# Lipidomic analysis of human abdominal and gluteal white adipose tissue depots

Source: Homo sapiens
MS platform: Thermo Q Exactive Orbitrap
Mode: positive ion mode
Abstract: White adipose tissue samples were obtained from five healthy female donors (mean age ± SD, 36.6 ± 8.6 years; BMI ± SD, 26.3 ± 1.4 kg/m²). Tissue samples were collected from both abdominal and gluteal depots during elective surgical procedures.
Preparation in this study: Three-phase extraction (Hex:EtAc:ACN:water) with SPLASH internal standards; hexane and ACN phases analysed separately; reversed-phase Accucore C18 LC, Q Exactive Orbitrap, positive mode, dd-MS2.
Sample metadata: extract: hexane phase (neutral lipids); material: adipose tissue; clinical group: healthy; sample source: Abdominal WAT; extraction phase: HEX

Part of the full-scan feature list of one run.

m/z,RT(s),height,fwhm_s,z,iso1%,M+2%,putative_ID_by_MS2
896.7708,1206,1.0e8,13,1,62,-,TG 54:6; C57H98O6 [M+NH4]+
860.6846,1206,4.1e6,13,1,66,-,
901.7298,1206,3.1e6,10,1,63,-,
861.7054,1206,2.4e6,13,-,-,-,
860.7716,1208,6.9e8,13,1,59,19,TG 51:3; C54H98O6 [M+NH4]+
808.7403,1208,3.1e8,16,1,56,16,
950.8172,1208,1.3e8,18,1,66,25,TG 58:7; C61H104O6 [M+NH4]+
912.8021,1208,3.0e7,21,1,64,23,TG 55:5; C58H102O6 [M+NH4]+
865.7261,1208,2.0e7,13,1,57,19,
813.6952,1208,1.0e7,13,1,62,16,
936.8023,1208,8.0e6,18,1,73,-,TG 57:7; C60H102O6 [M+NH4]+
955.7730,1208,3.7e6,18,1,67,24,C61H104NaO6+
881.7011,1208,2.6e6,13,1,65,-,
924.8020,1211,7.6e8,16,1,65,22,TG 56:6; C59H102O6 [M+NH4]+
929.7566,1211,2.4e7,16,1,60,22,C59H102NaO6+
976.8323,1211,8.4e6,23,1,70,29,TG 60:8; C63H106O6 [M+NH4]+
945.7321,1211,2.8e6,10,1,80,67,
924.7052,1214,5.0e6,13,-,-,-,
880.7772,1214,3.5e6,18,1,76,-,
391.2849,1214,1.8e6,26,-,-,-,
782.7244,1216,4.2e7,13,1,57,14,TG 45:0; C48H92O6 [M+NH4]+
879.7417,1219,3.6e7,13,1,59,17,
895.7158,1219,3.5e6,21,1,50,-,
857.7622,1219,2.8e6,10,-,-,-,
854.7657,1219,2.2e6,16,-,-,-,
855.7676,1219,2.0e6,10,-,-,-,
575.5045,1221,1.1e7,47,1,41,-,C37H67O4+
874.6730,1221,4.2e6,10,-,-,-,
603.5358,1224,5.9e6,18,1,42,11,C39H71O4+
905.7560,1227,1.6e7,16,1,68,24,
900.8946,1227,1.5e7,13,1,53,-,
900.8763,1227,1.1e7,13,-,-,-,
900.7280,1227,9.0e6,13,-,-,-,
900.6830,1227,4.7e6,13,-,-,-,
921.7256,1227,1.9e6,16,1,73,-,
900.8022,1229,2.2e9,13,1,63,21,
848.7719,1229,1.6e9,16,1,58,18,TG 50:2; C53H98O6 [M+NH4]+
853.7273,1229,1.4e7,16,1,53,13,C53H98O6 [M+Na]+
549.4888,1229,8.9e6,32,1,40,8,C35H66O5 [M+H-H2O]+
849.7068,1229,4.0e6,11,-,-,-,
883.7717,1229,2.5e6,13,1,74,-,
874.9518,1237,2.2e6,21,-,-,-,
874.7871,1240,2.7e9,21,1,61,19,
601.5202,1240,6.2e6,32,1,46,-,C39H69O4+
822.6915,1240,5.3e6,18,-,-,-,
822.7561,1243,8.3e8,18,1,58,16,TG 48:1; C51H96O6 [M+NH4]+
874.8759,1243,1.7e7,21,1,53,17,
874.8577,1243,1.2e7,21,1,51,-,
577.5201,1243,6.9e6,24,-,-,-,C37H69O4+
857.7618,1243,3.0e6,18,-,-,-,
874.9262,1243,3.0e6,21,-,-,-,
827.7103,1245,8.6e6,29,1,58,20,C51H96O6 [M+Na]+
822.8371,1245,5.7e6,18,1,56,-,
822.8208,1245,3.4e6,21,1,68,-,
822.8605,1245,2.1e6,16,-,-,-,
879.7414,1248,1.9e7,39,1,64,-,C55H100O6 [M+Na]+
830.7610,1248,1.9e6,31,-,-,-,
848.7717,1250,1.5e9,18,1,59,18,TG 50:2; C53H98O6 [M+NH4]+
853.7268,1250,1.9e7,18,1,50,17,C53H98O6 [M+Na]+
938.8163,1250,2.5e6,37,1,87,-,TG 57:6; C60H104O6 [M+NH4]+
856.7754,1250,2.3e6,29,-,-,-,
849.8841,1250,1.9e6,18,-,-,-,
551.5048,1253,7.0e6,18,1,37,9,
796.7405,1256,4.4e8,16,1,54,16,TG 46:0; C49H94O6 [M+NH4]+
523.4731,1256,8.7e6,18,1,45,9,C33H64O5 [M+H-H2O]+
912.8010,1256,5.3e6,23,1,66,-,TG 55:5; C58H102O6 [M+NH4]+
801.6952,1258,8.9e6,13,1,51,16,C49H94NaO6+
905.7573,1258,8.8e6,31,1,55,-,C57H102NaO6+
886.7863,1258,7.0e6,21,1,64,-,TG 53:4; C56H100O6 [M+NH4]+
834.7548,1258,6.7e6,16,1,54,-,TG 49:2; C52H96O6 [M+NH4]+
914.8174,1261,5.0e7,23,1,65,25,TG 55:4; C58H104O6 [M+NH4]+
950.8179,1261,3.6e7,16,1,70,-,
906.7955,1261,2.5e6,13,1,90,-,
926.8180,1263,2.4e8,16,1,66,-,TG 56:5; C59H104O6 [M+NH4]+
931.7735,1263,5.8e6,16,1,55,25,C59H104O6 [M+Na]+
589.5201,1263,1.9e6,21,1,41,-,C38H69O4+
862.7875,1266,9.0e8,16,1,60,19,TG 51:2; C54H100O6 [M+NH4]+
867.7422,1266,2.2e7,16,1,59,21,
978.8483,1266,8.2e6,23,1,63,27,TG 60:7; C63H108O6 [M+NH4]+
883.7166,1266,2.4e6,16,1,50,-,C54H100KO6+
810.7561,1269,7.9e7,13,1,53,15,
860.7715,1269,1.5e7,13,1,62,-,TG 51:3; C54H98O6 [M+NH4]+
808.7395,1269,5.4e6,13,1,50,-,
563.5046,1269,4.4e6,23,1,46,12,C36H68O5 [M+H-H2O]+
832.7770,1269,3.7e6,18,1,59,-,C53H98O5 [M+NH4]+
780.7454,1269,3.3e6,16,1,63,20,C49H94O5 [M+NH4]+
815.7115,1269,3.3e6,10,1,48,-,
888.8026,1271,5.1e8,13,1,62,21,TG 53:3; C56H102O6 [M+NH4]+
952.8328,1271,5.0e7,34,1,71,25,TG 58:6; C61H106O6 [M+NH4]+
924.8018,1271,3.7e7,13,1,70,-,TG 56:6; C59H102O6 [M+NH4]+
893.7574,1271,1.6e7,10,1,56,18,C56H102NaO6+
940.8332,1271,8.4e6,16,1,68,28,TG 57:5; C60H106O6 [M+NH4]+
806.7611,1271,3.8e6,23,1,73,-,C51H96O5 [M+NH4]+
880.7770,1271,3.1e6,10,-,-,-,
537.4890,1271,3.0e6,16,1,41,-,
934.8218,1271,2.1e6,13,-,-,-,C61H108NO5+
820.7395,1271,1.9e6,29,-,-,-,TG 48:2; C51H94O6 [M+NH4]+
836.7719,1274,6.9e8,13,1,57,17,TG 49:1; C52H98O6 [M+NH4]+
841.7271,1274,2.0e7,13,1,57,18,C52H98O6 [M+Na]+
908.8082,1274,6.4e6,10,1,74,26,C59H106NO5+
837.6922,1274,2.7e6,16,-,-,-,
858.7927,1274,2.1e6,10,1,71,-,
907.7722,1279,3.9e7,16,1,50,17,C57H104NaO6+
923.7507,1279,3.1e6,13,1,77,-,C57H104KO6+
902.8189,1282,3.1e9,16,1,63,21,TG 54:3; C57H104O6 [M+NH4]+
603.5357,1282,1.8e7,26,1,46,10,C39H71O4+
885.7957,1282,2.8e6,24,-,-,-,C57H104O6 [M+H]+
928.8321,1284,1.3e8,16,1,68,23,TG 56:4; C59H106O6 [M+NH4]+
902.9391,1284,6.3e6,16,1,56,-,
882.7927,1284,2.6e6,34,1,64,-,
876.9185,1292,6.4e6,18,1,53,-,
897.7298,1292,1.8e6,18,1,67,-,
876.8035,1295,2.7e9,18,1,60,19,TG 52:2; C55H102O6 [M+NH4]+
859.7744,1295,3.1e6,16,-,-,-,C55H102O6 [M+H]+
876.7142,1298,1.6e7,16,1,73,20,
876.7338,1298,1.4e7,16,1,56,23,
876.6887,1298,5.8e6,16,1,76,-,
876.9432,1298,3.8e6,18,1,52,-,
876.9677,1300,2.1e6,32,1,50,-,
952.8330,1305,2.3e6,18,1,84,-,TG 58:6; C61H106O6 [M+NH4]+
902.9368,1305,1.9e6,18,-,-,-,
850.7878,1308,2.0e9,18,1,59,18,
577.5201,1308,2.0e7,32,1,44,-,C37H69O4+
858.7918,1308,3.3e6,37,-,-,-,
851.9000,1308,2.7e6,18,-,-,-,
851.6807,1308,2.4e6,18,-,-,-,
855.7422,1311,2.1e7,29,1,53,17,
850.7213,1311,8.1e6,16,1,73,28,
908.7747,1311,4.3e6,39,-,-,-,
833.7604,1311,2.1e6,10,1,66,61,
871.7161,1311,2.0e6,24,1,70,-,
806.7609,1313,2.2e6,21,1,56,-,C51H96O5 [M+NH4]+
549.4886,1313,1.8e6,21,1,39,-,C35H66O5 [M+H-H2O]+
928.8333,1316,7.2e7,18,1,63,-,TG 56:4; C59H106O6 [M+NH4]+
884.8065,1316,7.5e6,16,1,51,-,
888.8014,1316,7.1e6,34,-,-,-,TG 53:3; C56H102O6 [M+NH4]+
575.5044,1316,2.8e6,16,1,47,-,C37H68O5 [M+H-H2O]+
897.7300,1316,1.8e6,26,-,-,-,
881.7574,1319,2.1e7,24,1,60,20,C55H102O6 [M+Na]+
832.7766,1319,7.7e6,13,1,48,-,C53H102NO5+
579.5361,1319,2.9e6,18,1,42,-,
824.7720,1324,8.0e8,16,1,57,17,
829.7269,1324,1.8e7,18,1,54,19,
551.5045,1324,1.4e7,29,1,41,9,C35H67O4+
523.4733,1324,2.9e6,18,1,35,-,C33H63O4+
825.7103,1324,2.3e6,13,-,-,-,
825.8406,1324,1.9e6,13,-,-,-,
954.8488,1326,4.6e7,16,1,64,-,TG 58:5; C61H108O6 [M+NH4]+
862.7863,1326,4.1e7,16,1,61,-,
834.7922,1326,1.3e7,31,1,56,14,C53H100O5 [M+NH4]+
914.8171,1326,4.5e6,18,1,61,-,TG 55:4; C58H104O6 [M+NH4]+
859.7963,1326,2.1e6,31,-,-,-,
890.8178,1329,7.0e8,16,1,63,20,TG 53:2; C56H104O6 [M+NH4]+
895.7727,1329,2.2e7,13,1,60,17,C56H104O6 [M+Na]+
860.8081,1329,1.5e7,16,1,54,-,
910.8230,1329,4.1e6,16,1,61,-,
591.5359,1329,2.8e6,26,1,48,-,C38H72O5 [M+H-H2O]+
911.7495,1329,2.0e6,13,1,65,-,C56H104KO6+
942.8481,1332,5.4e6,37,1,69,-,TG 57:4; C60H108O6 [M+NH4]+
889.8054,1332,4.7e6,34,-,-,-,
822.7550,1332,2.8e6,47,1,54,-,TG 48:1; C51H96O6 [M+NH4]+
846.7927,1332,2.2e6,16,1,63,-,C54H104NO5+
391.2849,1332,2.0e6,31,-,-,-,
963.7598,1332,1.9e6,13,1,56,-,
563.5408,1332,1.8e6,16,1,37,-,
838.7872,1334,1.1e8,13,1,57,16,TG 49:0; C52H100O6 [M+NH4]+
916.8333,1334,1.0e8,29,1,64,23,TG 55:3; C58H106O6 [M+NH4]+
808.7770,1334,2.3e7,16,1,59,16,C51H98O5 [M+NH4]+
874.7865,1334,9.4e6,39,1,60,-,
952.8325,1334,7.3e6,13,1,65,-,C61H106O6 [M+NH4]+
980.8637,1334,6.5e6,24,1,65,-,TG 60:6; C63H110O6 [M+NH4]+
848.7715,1334,5.4e6,45,1,55,-,TG 50:2; C53H98O6 [M+NH4]+
843.7432,1334,3.8e6,13,1,61,22,
921.7880,1334,3.5e6,13,1,63,25,
836.7702,1337,1.6e7,13,1,52,-,TG 49:1; C52H98O6 [M+NH4]+
565.5205,1337,2.3e6,24,1,40,-,C36H69O4+
864.8030,1339,5.0e8,16,1,60,19,TG 51:1; C54H102O6 [M+NH4]+
869.7580,1339,1.8e7,16,1,58,16,C54H102O6 [M+Na]+
865.8932,1339,1.9e6,16,-,-,-,
930.8494,1342,1.0e9,16,1,64,23,
935.8035,1342,3.3e7,16,1,62,19,
951.7774,1342,3.0e6,16,1,59,28,
956.8639,1345,8.9e7,16,1,68,26,TG 58:4; C61H110O6 [M+NH4]+
961.8215,1345,2.8e6,13,1,70,-,
1003.7944,1345,2.4e6,16,1,77,32,
982.8782,1347,7.2e6,16,1,63,29,TG 60:5; C63H112O6 [M+NH4]+
782.7602,1347,5.9e6,13,1,55,-,C49H96O5 [M+NH4]+
886.8251,1347,5.3e6,16,1,56,-,
631.5671,1347,3.2e6,18,1,47,-,C41H75O4+
912.8358,1350,4.4e6,13,-,-,-,
977.7792,1350,3.2e6,16,1,55,-,
909.7877,1353,4.6e7,24,1,61,20,C57H106O6 [M+Na]+
925.7609,1353,3.7e6,24,1,64,30,C57H106KO6+
904.7416,1355,1.8e7,21,1,63,21,
904.7606,1355,1.5e7,21,1,66,22,
905.6905,1355,2.7e6,13,-,-,-,
904.6885,1355,2.6e6,18,-,-,-,
904.8346,1358,2.6e9,21,1,63,21,TG 54:2; C57H106O6 [M+NH4]+
887.8050,1358,3.0e6,13,-,-,-,C57H106O6 [M+H]+
605.5514,1360,1.3e7,32,-,-,-,C39H73O4+
